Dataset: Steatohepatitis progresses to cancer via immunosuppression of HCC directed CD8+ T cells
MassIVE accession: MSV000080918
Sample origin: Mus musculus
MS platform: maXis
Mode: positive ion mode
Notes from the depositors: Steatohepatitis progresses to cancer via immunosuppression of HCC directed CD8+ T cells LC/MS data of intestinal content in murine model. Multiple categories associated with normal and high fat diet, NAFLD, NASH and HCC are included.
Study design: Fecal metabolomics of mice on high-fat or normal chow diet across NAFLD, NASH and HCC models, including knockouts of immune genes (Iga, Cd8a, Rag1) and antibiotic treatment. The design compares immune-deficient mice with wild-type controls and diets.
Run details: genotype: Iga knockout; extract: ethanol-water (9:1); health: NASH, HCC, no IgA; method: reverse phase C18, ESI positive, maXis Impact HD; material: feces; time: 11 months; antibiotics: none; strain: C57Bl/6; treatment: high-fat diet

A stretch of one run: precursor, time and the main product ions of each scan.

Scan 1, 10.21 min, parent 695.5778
```
693.574:9.8
693.465:6.1
693.421:3.4
692.592:3.8
692.554:5.7
692.508:8.8
692.466:4.2
691.514:2.6
691.443:2.5
631.884:2.6
458.359:2.8
381.288:3.2
380.287:31.0
379.283:92.8
377.270:3.2
371.248:2.6
367.276:4.3
348.254:4.5
340.296:13.4
339.289:100.0
307.260:2.7
300.275:2.7
299.257:4.7
256.103:2.6
235.118:2.8
185.104:2.6
184.078:4.6
86.096:2.9
```

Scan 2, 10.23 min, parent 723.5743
```
723.566:2.8
721.590:4.9
721.521:6.9
721.465:3.4
720.591:14.7
720.520:4.3
720.500:4.3
720.462:3.7
625.485:3.5
551.502:3.4
411.204:2.3
406.299:7.2
405.301:10.3
404.326:3.5
383.277:3.2
381.290:5.1
380.288:20.8
379.283:100.0
377.265:2.2
369.283:2.8
368.289:9.1
367.283:46.8
367.229:2.4
340.287:2.3
339.286:4.4
217.135:2.6
185.075:3.5
184.074:30.2
```

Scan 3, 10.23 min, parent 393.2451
```
393.245:100.0
391.408:2.1
391.281:22.9
376.248:2.0
375.343:2.1
374.275:2.0
349.282:2.2
347.230:2.6
346.231:2.3
331.263:2.5
315.281:2.5
296.164:3.4
285.258:2.1
243.180:2.6
235.132:2.5
233.133:2.4
229.158:2.4
227.083:3.6
223.123:2.8
223.048:2.2
221.029:2.3
205.079:2.7
201.089:2.5
195.122:3.0
142.998:2.7
118.077:2.2
97.103:3.9
81.072:2.3
```

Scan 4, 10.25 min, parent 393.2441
```
393.244:100.0
391.403:5.1
391.315:5.7
391.277:23.0
391.219:4.3
391.171:7.3
379.083:4.6
374.225:3.9
373.284:3.3
372.268:3.1
370.924:5.2
354.654:2.9
347.335:3.0
345.212:5.2
339.763:3.9
339.309:4.0
317.215:3.1
271.102:3.0
249.166:3.1
247.059:3.2
235.115:4.0
214.999:3.1
205.191:2.6
205.164:2.6
194.096:2.6
135.115:3.2
129.105:3.1
121.096:3.5
```

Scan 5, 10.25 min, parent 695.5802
```
695.579:2.8
693.558:5.8
693.520:5.6
692.519:4.1
692.470:2.3
660.276:2.6
659.287:9.3
517.389:2.1
382.291:2.3
381.291:2.9
380.284:11.7
379.282:100.0
379.231:3.2
376.317:2.4
376.272:2.3
371.250:2.5
367.279:4.1
348.256:2.4
347.255:2.8
341.284:2.3
340.292:12.9
339.289:76.4
337.274:7.7
299.254:2.3
```

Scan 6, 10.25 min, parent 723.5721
```
723.562:5.2
721.596:18.9
721.533:13.1
721.452:7.4
720.581:21.8
720.467:6.9
406.311:4.6
405.300:14.7
395.262:3.4
383.274:4.5
381.286:4.5
380.291:15.4
379.932:4.2
379.283:100.0
378.274:4.9
377.265:3.7
371.249:4.0
368.285:13.9
367.283:37.9
356.257:4.0
339.289:5.0
264.237:3.2
185.079:4.2
184.074:53.3
133.098:3.7
132.100:4.1
107.083:5.6
83.049:3.4
```

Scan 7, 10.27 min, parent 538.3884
```
538.389:100.0
536.417:8.1
536.384:4.6
536.278:15.2
535.384:14.4
535.274:24.7
521.371:6.6
521.275:3.1
520.379:15.0
519.407:5.8
504.288:3.1
477.326:5.9
476.257:3.8
453.322:3.3
399.368:3.0
398.372:9.1
397.370:74.1
385.261:4.3
366.378:13.0
300.279:6.4
282.278:5.3
279.247:3.0
216.063:4.9
176.123:4.3
142.029:13.1
135.115:3.5
124.998:3.0
123.115:3.7
```

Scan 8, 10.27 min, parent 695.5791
```
693.550:5.6
693.478:8.0
692.578:4.0
692.483:11.8
692.431:5.4
660.289:12.5
659.290:62.4
659.203:6.3
637.305:5.5
616.493:4.7
581.253:7.0
423.390:3.8
383.262:8.7
380.288:21.0
379.282:100.0
377.266:5.7
370.790:4.3
369.220:4.6
354.274:3.9
348.269:4.7
340.294:26.7
339.289:87.8
337.269:4.9
336.282:3.7
299.263:3.7
291.191:4.9
266.166:3.4
184.073:6.0
```

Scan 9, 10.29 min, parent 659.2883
```
659.287:100.0
657.541:8.3
657.468:23.5
657.391:3.0
656.533:4.6
656.455:3.6
656.403:1.6
655.456:3.1
642.506:2.0
641.472:3.2
639.463:3.8
639.337:2.3
639.302:2.3
600.794:1.5
583.244:3.1
391.163:1.7
379.280:2.1
379.246:1.5
348.260:1.6
347.256:14.6
345.227:2.6
340.288:9.4
339.287:24.5
306.240:1.6
271.231:1.6
247.218:1.9
172.118:1.9
145.099:1.7
```

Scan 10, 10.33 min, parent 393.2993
```
393.298:100.0
391.364:1.1
391.285:6.7
388.014:1.1
382.302:1.4
377.388:1.4
373.352:1.1
372.197:1.8
372.128:1.1
349.187:1.6
347.183:1.1
333.278:1.4
331.190:1.1
328.157:1.1
245.150:1.1
200.131:1.2
200.021:1.7
198.999:1.4
183.041:1.2
181.052:1.5
174.992:2.1
167.030:1.2
155.019:1.0
154.984:1.0
152.990:1.6
149.133:1.1
119.086:2.4
109.103:1.5
```

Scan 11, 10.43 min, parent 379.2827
```
379.283:100.0
377.305:3.6
377.267:13.1
371.819:1.0
369.221:0.8
366.799:0.7
363.312:0.7
361.330:0.6
360.289:0.7
335.257:0.8
334.224:0.6
331.215:1.4
313.204:0.8
295.193:0.7
243.192:0.8
221.082:0.7
219.137:0.7
205.004:0.8
187.108:0.7
183.120:0.7
179.145:1.0
151.087:1.4
147.121:0.9
121.100:0.6
105.044:0.7
99.115:0.8
95.087:0.8
89.055:0.7
```

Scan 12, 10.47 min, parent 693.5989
```
691.506:5.4
691.478:3.8
690.509:3.3
690.449:2.5
367.265:2.4
366.308:15.6
365.304:64.4
363.288:10.4
353.294:2.5
352.290:23.6
351.288:100.0
```

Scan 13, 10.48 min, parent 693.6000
```
691.513:4.8
691.479:5.1
690.499:2.3
366.306:11.1
365.303:61.8
364.291:2.2
363.290:13.1
353.294:2.3
352.291:19.8
351.288:100.0
```

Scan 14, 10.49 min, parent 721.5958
```
721.595:6.7
719.557:3.6
719.504:11.0
719.451:5.2
718.591:5.2
718.527:4.3
718.492:5.4
397.275:8.4
394.304:6.1
393.296:19.0
381.310:3.7
381.248:3.6
380.285:4.6
379.282:27.6
379.205:2.9
376.294:7.0
375.287:5.7
367.305:4.9
366.306:19.9
365.304:100.0
365.252:2.8
364.290:10.7
363.289:39.8
352.294:15.4
351.288:61.9
185.076:3.5
184.073:49.9
132.101:2.7
```

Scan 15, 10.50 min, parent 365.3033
```
365.304:100.0
363.383:1.2
363.287:47.1
347.310:1.2
```

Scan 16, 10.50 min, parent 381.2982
```
381.299:100.0
379.282:56.8
```

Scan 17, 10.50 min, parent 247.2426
```
247.244:100.0
232.037:3.3
229.112:2.5
206.144:3.8
179.185:6.8
163.148:15.4
151.153:12.4
149.111:5.2
149.018:5.9
148.086:8.1
147.114:3.3
136.122:1.7
135.114:12.9
125.087:8.4
124.084:8.4
121.100:15.1
107.086:6.0
95.084:10.3
94.072:4.9
```

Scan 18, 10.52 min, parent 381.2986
```
381.298:100.0
379.283:26.5
357.192:1.0
```

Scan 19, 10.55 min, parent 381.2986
```
381.298:100.0
379.283:26.6
357.190:0.9
```

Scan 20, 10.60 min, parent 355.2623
```
355.263:100.0
353.347:7.3
353.268:7.3
352.305:8.2
341.310:20.8
337.295:9.9
291.267:12.6
285.282:12.9
279.025:7.3
274.256:9.4
267.265:10.2
265.253:62.5
263.092:8.2
247.241:26.6
211.152:7.9
199.846:8.8
189.162:10.8
157.150:7.9
139.146:10.8
137.095:13.5
135.113:13.7
133.099:10.5
121.097:14.3
119.088:7.0
109.061:7.0
95.084:13.2
85.099:23.4
81.067:8.2
```

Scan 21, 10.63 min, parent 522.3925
```
522.394:100.0
519.408:3.6
505.425:2.2
505.383:4.0
504.386:5.7
503.399:2.7
501.390:2.7
479.346:2.4
449.354:2.2
448.354:3.2
378.161:2.0
369.396:2.4
368.391:12.9
352.382:2.5
351.386:14.7
350.380:51.8
229.125:1.7
223.170:3.9
188.155:2.2
184.073:7.0
173.131:1.6
155.009:2.3
142.028:2.1
133.102:2.5
125.057:1.7
121.100:3.2
107.086:2.0
95.084:2.0
```

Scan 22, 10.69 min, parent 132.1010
```
132.101:75.9
115.965:2.9
111.022:2.4
109.020:3.7
88.004:3.7
87.099:12.7
86.095:100.0
82.051:2.7
79.995:2.8
```

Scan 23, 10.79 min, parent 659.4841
```
659.487:100.0
657.548:11.6
657.471:43.4
657.400:2.5
657.351:2.5
656.531:4.8
656.456:6.2
655.519:1.6
655.453:1.4
645.504:2.3
642.474:2.4
641.473:5.3
640.455:2.4
639.451:4.1
623.460:1.9
621.446:1.8
620.438:1.6
366.244:3.0
365.253:2.2
347.218:1.4
335.292:1.5
303.196:1.4
296.174:1.6
289.132:1.5
173.131:2.0
166.091:2.1
140.067:1.7
121.101:1.4
```

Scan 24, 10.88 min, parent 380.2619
```
380.262:100.0
378.303:4.9
373.171:2.9
365.893:2.9
360.308:3.2
359.192:6.0
334.224:5.3
323.168:2.9
320.265:4.2
306.234:3.6
291.187:4.5
265.251:2.8
247.223:3.2
210.134:2.9
208.117:4.9
196.123:4.8
190.163:3.4
178.159:5.5
173.130:5.5
167.101:4.4
161.066:4.5
152.143:2.9
145.011:3.2
137.010:3.2
133.101:2.8
121.102:2.9
120.079:3.3
115.052:3.6
```

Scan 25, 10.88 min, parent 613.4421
```
613.444:100.0
611.498:10.0
611.426:20.9
611.263:2.5
610.448:2.4
610.408:4.7
610.336:3.9
597.464:4.9
595.436:2.9
530.548:2.2
518.319:2.3
442.358:2.6
439.388:2.3
357.199:2.4
327.229:3.3
302.218:3.0
295.213:2.3
263.159:2.8
258.153:2.1
251.205:3.6
240.098:2.7
218.153:2.2
205.087:2.4
175.075:2.3
163.096:2.3
157.144:2.1
151.145:3.3
147.113:2.8
```

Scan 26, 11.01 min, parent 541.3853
```
541.386:100.0
539.369:25.6
538.405:2.7
538.321:2.7
534.633:2.6
527.409:2.9
525.379:4.8
523.398:3.1
503.414:2.9
389.339:2.6
331.215:3.4
318.219:4.8
300.289:10.9
290.189:5.3
283.287:3.0
282.282:13.2
262.150:4.8
247.124:2.9
240.273:2.9
234.128:2.5
208.097:3.0
191.102:4.9
137.061:4.5
127.076:2.8
123.118:3.4
114.881:3.5
111.115:4.0
87.045:2.5
```

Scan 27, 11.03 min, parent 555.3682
```
555.370:58.2
553.383:15.6
552.476:5.1
539.400:13.6
537.364:11.6
517.469:5.4
428.332:12.9
427.337:24.4
359.295:6.1
350.302:6.3
333.276:9.2
305.248:8.1
305.174:6.6
279.269:13.1
263.129:7.1
237.182:4.7
237.115:8.1
223.095:6.8
221.121:7.0
198.082:6.1
197.081:100.0
167.109:5.1
149.131:5.2
137.137:5.5
123.118:5.1
122.108:4.4
121.100:12.5
119.083:6.3
```

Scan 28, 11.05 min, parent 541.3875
```
541.387:100.0
539.369:38.7
539.280:3.0
538.469:5.2
538.447:5.8
538.338:3.1
521.430:3.2
489.234:3.0
415.891:3.8
319.265:2.7
301.291:3.8
300.289:12.9
290.184:2.7
284.934:3.1
284.732:2.7
284.289:3.5
283.286:3.5
282.285:10.7
262.144:2.8
261.144:2.7
260.142:5.2
220.147:3.0
193.098:2.8
187.147:2.6
163.075:3.0
159.095:2.7
126.055:3.4
109.105:2.6
```

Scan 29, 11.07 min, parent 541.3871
```
541.390:100.0
539.368:21.4
539.305:2.7
539.275:2.9
538.511:3.1
538.438:4.1
538.366:2.2
538.328:2.5
523.378:3.8
502.247:2.7
460.372:2.1
382.340:2.2
355.057:2.2
300.293:5.9
291.191:2.5
290.180:2.6
283.281:8.3
282.282:2.6
262.153:4.9
231.213:2.3
220.069:2.2
202.168:2.7
192.109:4.7
190.136:2.6
185.136:2.1
185.097:2.5
184.079:3.9
155.072:2.1
```

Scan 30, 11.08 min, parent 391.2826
```
391.280:100.0
389.254:3.7
381.666:4.1
373.316:3.9
355.284:5.4
332.244:5.2
331.267:4.1
328.205:5.0
325.253:2.8
318.283:5.2
297.116:5.0
279.231:4.8
276.272:4.1
256.004:3.7
250.897:6.3
247.120:3.5
233.048:6.7
223.068:3.9
169.166:11.5
119.082:5.2
99.078:5.4
86.005:5.6
81.032:3.7
```
